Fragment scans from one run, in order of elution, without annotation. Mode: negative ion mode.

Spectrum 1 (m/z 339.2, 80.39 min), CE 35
         M/Z    abundance
       183.0        0.288
       197.2        0.032
       275.2        0.032
       277.5        0.021
       295.5        0.037
       321.3        1.000
       323.3        0.137
       339.4        0.032

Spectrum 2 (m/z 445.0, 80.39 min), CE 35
         M/Z    abundance
       381.0        1.000
       398.3        0.028
       400.3        0.020
       401.2        0.026
       409.1        0.040
       427.1        0.031

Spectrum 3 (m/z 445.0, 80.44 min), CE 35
         M/Z    abundance
       381.1        1.000
       388.6        0.029
       398.4        0.037
       399.2        0.031
       408.1        0.026
       409.2        0.033
       426.2        0.033
       427.3        0.057

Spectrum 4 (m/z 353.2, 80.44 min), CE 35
         M/Z    abundance
       167.1        0.022
       229.1        0.023
       241.3        0.031
       257.2        0.033
       259.3        0.156
       285.2        0.028
       309.5        0.105
       310.8        0.025
       323.3        0.021
       335.3        1.000
       337.4        0.229

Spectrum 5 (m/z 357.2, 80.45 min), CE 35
         M/Z    abundance
       287.3        0.024
       301.2        0.022
       313.1        0.023
       315.1        0.029
       315.8        0.027
       323.2        0.032
       340.7        0.114
       341.4        1.000
       343.2        0.155

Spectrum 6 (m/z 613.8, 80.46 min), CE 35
         M/Z    abundance
       266.9        0.259
       269.2        0.363
       357.2        0.317
       405.2        0.274
       450.8        0.228
       549.1        0.431
       549.8        0.501
       567.0        0.302
       569.4        0.392
       573.6        0.272
       577.1        0.410
       595.4        0.420
       596.7        0.218
       604.0        1.000

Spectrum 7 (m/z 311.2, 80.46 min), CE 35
         M/Z    abundance
       183.0        1.000
       184.1        0.178
       185.2        0.080
       197.0        0.066
       198.0        0.060
       199.1        0.060
       212.1        0.125
       239.2        0.061
       249.3        0.114
       253.2        0.066
       267.2        0.339
       283.3        0.053
       293.3        0.981
       311.3        0.245

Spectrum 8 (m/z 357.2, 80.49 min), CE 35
         M/Z    abundance
       213.2        0.029
       241.2        0.030
       243.2        0.026
       271.2        0.039
       297.3        0.031
       313.3        0.050
       323.3        0.099
       339.3        1.000
       341.2        0.109

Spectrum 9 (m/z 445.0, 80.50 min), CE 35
         M/Z    abundance
       227.1        0.027
       335.2        0.023
       381.1        1.000
       398.5        0.041
       399.3        0.084
       400.5        0.039
       401.3        0.054
       405.6        0.025
       406.5        0.027
       409.4        0.026
       427.2        0.061

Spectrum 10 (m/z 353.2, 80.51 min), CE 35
         M/Z    abundance
       183.1        0.036
       241.1        0.035
       257.4        0.023
       259.1        0.144
       285.3        0.055
       295.5        0.029
       303.3        0.029
       307.1        0.044
       309.2        0.113
       317.3        0.071
       323.1        0.026
       335.3        1.000
       336.8        0.061
       337.4        0.235

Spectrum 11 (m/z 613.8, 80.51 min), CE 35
         M/Z    abundance
       288.8        0.188
       495.5        0.218
       539.4        0.157
       544.9        0.186
       555.5        0.190
       565.8        0.198
       567.1        0.774
       568.7        0.452
       570.5        0.280
       581.5        0.503
       591.0        0.260
       595.2        0.352
       598.9        0.490
       604.1        1.000

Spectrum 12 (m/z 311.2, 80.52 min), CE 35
         M/Z    abundance
       169.9        0.087
       183.1        1.000
       184.0        0.292
       197.1        0.145
       211.0        0.041
       225.1        0.099
       240.3        0.048
       247.4        0.060
       249.3        0.121
       251.1        0.046
       267.2        0.238
       268.4        0.052
       293.2        0.876
       311.3        0.170

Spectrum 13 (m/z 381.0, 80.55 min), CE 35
         M/Z    abundance
       119.0        0.573
       169.0        0.360
       230.9        1.000
       239.3        0.223
       293.4        0.181
       306.9        0.235
       309.4        0.217
       310.1        0.225
       312.3        0.324
       321.3        0.154
       335.2        0.387
       337.3        0.881
       362.2        0.558
       363.3        0.703

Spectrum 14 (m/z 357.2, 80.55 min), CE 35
         M/Z    abundance
       172.1        0.035
       201.0        0.030
       216.9        0.025
       255.1        0.061
       263.3        0.033
       285.3        0.058
       287.5        0.059
       297.2        0.021
       313.2        0.201
       321.3        0.031
       323.3        0.025
       338.0        0.033
       339.3        1.000
       341.3        0.175

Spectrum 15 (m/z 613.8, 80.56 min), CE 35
         M/Z    abundance
       279.0        0.383
       283.1        0.511
       500.0        0.249
       520.5        0.193
       551.5        0.292
       558.9        0.501
       567.3        0.513
       568.2        0.439
       570.4        0.207
       573.0        0.205
       586.9        0.191
       595.2        1.000
       596.4        0.859
       611.0        0.270

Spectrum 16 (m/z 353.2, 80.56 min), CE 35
         M/Z    abundance
       247.1        0.020
       259.3        0.168
       277.3        0.033
       281.4        0.021
       305.5        0.029
       307.2        0.020
       309.3        0.070
       319.3        0.048
       325.3        0.027
       335.2        1.000
       337.2        0.198

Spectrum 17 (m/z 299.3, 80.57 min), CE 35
         M/Z    abundance
       184.9        0.044
       197.2        0.040
       225.2        0.051
       228.4        0.059
       236.7        0.040
       237.4        0.352
       253.4        0.181
       254.5        0.044
       255.3        0.153
       256.3        0.075
       262.9        0.042
       271.3        0.039
       281.2        1.000
       283.2        0.196

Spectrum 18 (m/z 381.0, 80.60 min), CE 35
         M/Z    abundance
       118.9        0.315
       168.9        0.463
       211.2        0.277
       231.1        0.801
       271.3        0.135
       293.5        0.163
       313.7        0.213
       321.1        0.217
       336.4        0.506
       337.3        1.000
       338.6        0.148
       344.1        0.168
       363.5        0.531
       381.2        0.216

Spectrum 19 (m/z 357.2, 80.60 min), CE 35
         M/Z    abundance
       185.1        0.022
       187.1        0.020
       243.3        0.024
       257.2        0.028
       271.2        0.021
       297.4        0.051
       299.3        0.034
       311.1        0.039
       323.2        0.163
       339.3        1.000
       341.3        0.157

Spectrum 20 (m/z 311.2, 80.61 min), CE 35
         M/Z    abundance
       170.0        0.062
       183.1        1.000
       184.1        0.216
       197.1        0.159
       198.2        0.053
       211.2        0.075
       225.4        0.045
       239.3        0.106
       247.2        0.155
       249.3        0.072
       267.2        0.161
       293.3        0.756
       294.1        0.044
       311.2        0.201

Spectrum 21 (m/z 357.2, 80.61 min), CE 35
         M/Z    abundance
       314.2        0.026
       315.2        0.055
       317.1        0.026
       323.4        0.044
       325.4        0.043
       340.7        0.145
       341.4        1.000
       342.2        0.029
       343.3        0.128

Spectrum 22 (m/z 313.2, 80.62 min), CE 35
         M/Z    abundance
       183.1        0.104
       184.9        0.055
       197.1        0.058
       213.2        0.037
       239.2        0.040
       251.3        0.328
       253.3        0.290
       267.3        0.040
       269.3        0.399
       270.7        0.055
       293.3        0.053
       295.3        1.000
       296.4        0.053
       297.2        0.105

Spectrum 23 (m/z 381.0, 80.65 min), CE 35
         M/Z    abundance
       118.9        0.186
       169.1        0.118
       231.1        0.276
       280.9        0.085
       287.4        0.116
       299.1        0.257
       313.3        0.106
       329.9        0.162
       335.3        0.164
       337.2        0.383
       353.5        0.112
       363.0        1.000
       363.9        0.110
       381.1        0.114

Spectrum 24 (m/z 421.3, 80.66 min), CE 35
         M/Z    abundance
       174.6        0.129
       273.4        0.128
       323.6        0.178
       329.3        0.118
       339.5        0.242
       341.4        0.250
       343.2        0.142
       357.1        0.711
       374.9        0.463
       378.5        0.110
       379.1        0.111
       385.9        0.120
       401.1        0.112
       403.3        1.000

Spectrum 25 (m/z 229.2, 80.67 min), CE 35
         M/Z    abundance
       115.1        0.028
       127.1        0.101
       130.1        0.046
       135.1        0.047
       168.1        0.029
       169.1        0.119
       183.1        0.488
       185.1        0.264
       187.2        0.108
       199.1        0.037
       202.1        0.024
       209.2        0.150
       211.2        1.000
       213.2        0.316

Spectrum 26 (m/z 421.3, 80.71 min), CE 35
         M/Z    abundance
       150.9        0.087
       247.2        0.045
       325.4        0.290
       327.1        0.063
       329.2        0.101
       332.9        0.148
       341.4        0.039
       353.3        0.077
       357.3        0.591
       358.8        0.117
       376.1        0.062
       385.2        0.112
       403.2        1.000
       404.3        0.086

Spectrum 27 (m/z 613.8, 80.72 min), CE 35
         M/Z    abundance
       330.7        0.645
       391.5        0.367
       393.1        0.663
       421.2        0.678
       425.7        0.312
       442.3        0.378
       463.2        0.302
       501.6        0.345
       527.1        0.590
       567.3        1.000
       568.5        0.337
       578.6        0.375
       586.8        0.327
       596.2        0.413

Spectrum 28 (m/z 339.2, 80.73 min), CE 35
         M/Z    abundance
       199.0        0.043
       223.3        0.022
       228.2        0.021
       255.1        0.021
       281.2        0.047
       295.2        0.039
       297.1        0.110
       323.3        1.000
       325.2        0.256

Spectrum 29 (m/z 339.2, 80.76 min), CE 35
         M/Z    abundance
       182.9        0.297
       184.0        0.057
       197.0        0.043
       239.3        0.028
       275.3        0.024
       279.4        0.031
       295.2        0.065
       321.3        1.000
       323.2        0.208
       339.4        0.053

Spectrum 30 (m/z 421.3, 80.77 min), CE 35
         M/Z    abundance
       263.5        0.094
       285.2        0.095
       325.3        0.626
       329.4        0.087
       339.2        0.248
       345.1        0.089
       353.2        0.091
       357.4        0.732
       375.1        0.287
       376.5        0.155
       377.4        0.364
       385.2        0.133
       400.4        0.117
       403.3        1.000

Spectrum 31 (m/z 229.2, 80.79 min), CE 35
         M/Z    abundance
        92.9        0.135
        97.3        0.063
       129.2        0.052
       135.0        0.039
       157.1        0.036
       167.1        0.256
       171.3        0.055
       183.1        0.494
       185.2        0.086
       197.2        0.046
       199.4        0.098
       201.0        0.040
       211.0        1.000
       213.1        0.448

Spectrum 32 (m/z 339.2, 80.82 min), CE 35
         M/Z    abundance
       183.1        0.315
       184.1        0.040
       239.1        0.021
       279.3        0.026
       295.3        0.042
       321.2        1.000
       323.3        0.206

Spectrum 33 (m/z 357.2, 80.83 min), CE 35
         M/Z    abundance
       217.3        0.024
       258.4        0.021
       297.5        0.026
       315.2        0.033
       325.2        0.026
       340.5        0.121
       341.4        1.000
       343.3        0.085

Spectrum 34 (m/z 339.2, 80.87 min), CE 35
         M/Z    abundance
       183.1        0.245
       184.1        0.031
       225.1        0.028
       277.5        0.021
       279.1        0.034
       283.0        0.029
       295.1        0.052
       311.3        0.023
       321.3        1.000
       323.3        0.170
       339.4        0.039

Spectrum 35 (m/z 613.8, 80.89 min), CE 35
         M/Z    abundance
       285.3        0.221
       343.1        0.230
       407.0        0.387
       459.6        0.230
       523.1        0.280
       539.4        0.185
       555.4        0.316
       567.0        0.255
       568.3        0.457
       575.5        0.292
       582.8        0.412
       595.2        1.000
       596.4        0.391
       610.3        0.205

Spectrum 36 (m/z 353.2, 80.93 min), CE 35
         M/Z    abundance
       183.0        0.040
       259.3        0.215
       277.5        0.021
       309.3        0.084
       310.7        0.022
       317.2        0.096
       335.3        1.000
       337.3        0.255

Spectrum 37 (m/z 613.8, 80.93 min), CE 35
         M/Z    abundance
       443.2        0.503
       497.0        0.369
       511.0        0.352
       519.3        0.282
       525.8        0.435
       531.2        0.337
       534.6        1.000
       567.2        0.404
       567.9        0.819
       573.3        0.422
       585.8        0.394
       595.4        0.355
       596.1        0.375
       611.5        0.461

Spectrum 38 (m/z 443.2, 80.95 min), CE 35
         M/Z    abundance
       239.2        0.093
       335.4        0.227
       354.7        0.093
       355.5        0.150
       375.0        0.134
       381.3        0.136
       383.1        0.130
       384.8        0.093
       397.3        0.542
       399.4        0.351
       401.0        0.089
       407.3        0.113
       424.7        0.624
       425.5        1.000

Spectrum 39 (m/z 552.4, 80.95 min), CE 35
         M/Z    abundance
       222.0        0.225
       322.5        0.335
       428.0        0.239
       446.1        0.239
       456.3        0.605
       494.4        0.219
       496.0        0.268
       506.2        1.000
       508.2        0.409
       515.7        0.348
       527.0        0.233
       534.0        0.766
       535.6        0.583
       543.0        0.233

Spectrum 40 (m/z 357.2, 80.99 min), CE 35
         M/Z    abundance
       241.0        0.030
       243.1        0.023
       271.4        0.035
       283.3        0.034
       285.2        0.061
       295.3        0.027
       297.2        0.091
       311.1        0.023
       313.2        0.042
       323.4        0.101
       325.3        0.031
       339.3        1.000
       341.3        0.149

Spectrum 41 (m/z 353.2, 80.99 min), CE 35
         M/Z    abundance
       259.4        0.108
       277.3        0.035
       283.2        0.071
       309.0        0.031
       317.3        0.036
       319.2        0.042
       335.2        1.000
       337.3        0.247

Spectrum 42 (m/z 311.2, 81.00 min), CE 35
         M/Z    abundance
       182.9        1.000
       184.1        0.123
       197.1        0.138
       198.1        0.051
       213.1        0.055
       239.1        0.067
       243.1        0.119
       247.2        0.108
       249.2        0.095
       265.1        0.080
       267.3        0.217
       268.1        0.049
       293.2        0.843
       311.3        0.105

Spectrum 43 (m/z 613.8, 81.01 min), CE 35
         M/Z    abundance
       279.8        0.293
       325.2        0.446
       399.4        0.233
       462.1        0.186
       479.0        0.146
       483.6        0.106
       545.2        0.626
       568.1        0.933
       576.2        0.099
       578.3        0.339
       584.8        0.133
       595.2        1.000
       597.1        0.155
       604.7        0.426

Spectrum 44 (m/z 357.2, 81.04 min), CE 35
         M/Z    abundance
       199.1        0.020
       243.1        0.031
       269.4        0.034
       271.3        0.030
       295.5        0.020
       297.3        0.058
       311.4        0.028
       313.0        0.025
       323.2        0.099
       325.2        0.023
       339.3        1.000
       341.2        0.149

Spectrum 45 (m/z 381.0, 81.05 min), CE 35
         M/Z    abundance
       169.1        0.151
       210.8        0.254
       270.2        0.164
       285.3        0.268
       312.9        0.404
       321.4        0.199
       322.0        0.216
       325.3        0.146
       333.1        0.148
       335.7        0.817
       337.3        0.627
       351.4        0.151
       363.1        1.000
       363.9        0.443

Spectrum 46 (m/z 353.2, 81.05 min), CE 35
         M/Z    abundance
       183.1        0.025
       197.2        0.030
       241.2        0.025
       257.1        0.024
       259.2        0.084
       291.6        0.030
       306.6        0.047
       307.5        0.024
       309.2        0.096
       316.3        0.032
       335.2        1.000
       336.2        0.048
       337.3        0.240
       338.3        0.034

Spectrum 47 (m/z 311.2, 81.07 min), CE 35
         M/Z    abundance
       183.0        1.000
       184.1        0.310
       197.0        0.059
       198.1        0.056
       239.4        0.041
       243.2        0.038
       247.3        0.069
       249.3        0.133
       253.2        0.054
       267.1        0.242
       275.2        0.060
       283.2        0.061
       293.3        0.892
       311.3        0.183

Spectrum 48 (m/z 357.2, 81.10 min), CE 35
         M/Z    abundance
       201.0        0.023
       243.3        0.035
       271.2        0.020
       285.4        0.025
       297.4        0.092
       299.4        0.029
       311.3        0.029
       313.4        0.024
       314.8        0.020
       323.4        0.103
       339.3        1.000
       341.3        0.152

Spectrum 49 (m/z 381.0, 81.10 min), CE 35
         M/Z    abundance
       119.1        0.152
       293.2        0.156
       297.2        0.191
       301.2        0.121
       312.4        0.362
       313.3        0.272
       319.2        0.168
       335.2        0.362
       336.2        0.194
       337.3        0.375
       342.6        0.173
       362.2        0.151
       363.3        1.000
       370.8        0.137

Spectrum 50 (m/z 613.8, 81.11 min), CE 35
         M/Z    abundance
       341.5        0.187
       366.3        0.196
       409.4        0.172
       473.3        0.420
       523.0        0.297
       539.8        0.215
       544.1        0.235
       546.5        0.375
       548.0        0.220
       566.9        0.367
       567.6        0.863
       568.2        0.201
       595.4        1.000
       596.2        0.239

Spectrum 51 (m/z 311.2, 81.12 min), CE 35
         M/Z    abundance
       183.0        1.000
       184.0        0.251
       197.1        0.124
       198.1        0.098
       225.1        0.059
       243.3        0.049
       247.3        0.079
       248.3        0.045
       249.3        0.126
       251.2        0.050
       267.2        0.310
       283.2        0.051
       293.3        0.800
       311.2        0.241

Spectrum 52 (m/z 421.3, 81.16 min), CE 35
         M/Z    abundance
       135.1        0.138
       285.6        0.183
       305.9        0.157
       320.9        0.135
       323.5        0.338
       325.3        0.229
       339.2        0.397
       357.5        1.000
       374.8        0.481
       375.4        0.202
       377.2        0.188
       377.8        0.144
       385.3        0.562
       403.4        0.945

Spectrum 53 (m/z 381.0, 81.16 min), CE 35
         M/Z    abundance
       197.1        0.085
       233.4        0.112
       253.1        0.052
       269.2        0.099
       287.1        0.125
       295.1        0.131
       312.7        0.140
       334.2        0.062
       337.2        0.448
       341.4        0.091
       345.1        0.353
       353.3        0.090
       362.4        0.386
       363.3        1.000

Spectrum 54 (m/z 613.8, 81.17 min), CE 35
         M/Z    abundance
       322.1        0.334
       325.9        0.883
       384.7        0.857
       416.4        0.476
       467.5        0.723
       517.4        0.345
       528.2        0.892
       566.9        0.370
       569.0        0.593
       577.0        0.721
       594.7        0.317
       595.6        0.474
       604.3        1.000
       613.9        0.395

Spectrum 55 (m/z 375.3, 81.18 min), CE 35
         M/Z    abundance
       199.0        0.093
       229.4        0.044
       253.3        0.063
       283.1        0.032
       300.9        0.051
       311.1        0.053
       325.4        0.050
       327.2        0.068
       329.2        0.044
       339.1        0.066
       341.3        0.035
       343.5        0.109
       357.4        1.000
       358.1        0.035

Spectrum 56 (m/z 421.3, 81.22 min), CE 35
         M/Z    abundance
       239.1        0.127
       309.5        0.104
       325.1        0.328
       329.3        0.138
       330.0        0.076
       339.3        0.232
       355.2        0.132
       357.4        0.687
       375.2        0.218
       376.5        0.136
       377.2        0.162
       379.2        0.084
       403.3        1.000
       404.4        0.149

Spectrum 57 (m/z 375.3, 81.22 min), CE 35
         M/Z    abundance
       159.2        0.684
       225.4        0.892
       331.3        1.000
       339.3        0.858
       343.4        0.581
       345.5        0.604
       347.0        0.667
       358.2        0.459

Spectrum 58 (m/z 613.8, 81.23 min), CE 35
         M/Z    abundance
       264.0        0.298
       373.7        0.364
       495.9        0.364
       518.4        0.264
       544.8        0.367
       553.2        0.296
       567.3        0.834
       568.4        1.000
       570.2        0.371
       577.3        0.248
       587.7        0.276
       595.0        0.668
       596.2        0.539
       599.2        0.561

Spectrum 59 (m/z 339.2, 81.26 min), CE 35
         M/Z    abundance
       183.0        0.156
       184.1        0.031
       271.1        0.023
       275.2        0.023
       276.5        0.027
       295.2        0.040
       321.3        1.000
       323.4        0.173

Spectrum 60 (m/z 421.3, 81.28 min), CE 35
         M/Z    abundance
       227.4        0.117
       241.6        0.114
       325.4        0.429
       329.5        0.237
       339.5        0.741
       357.2        1.000
       375.0        0.486
       377.4        0.177
       378.0        0.164
       403.4        0.973
       404.4        0.204
       405.1        0.173
       406.1        0.196
       412.6        0.167

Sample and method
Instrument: LTQ-FT (Thermo Fisher Scientific)
Sample: blank or medium control
Study: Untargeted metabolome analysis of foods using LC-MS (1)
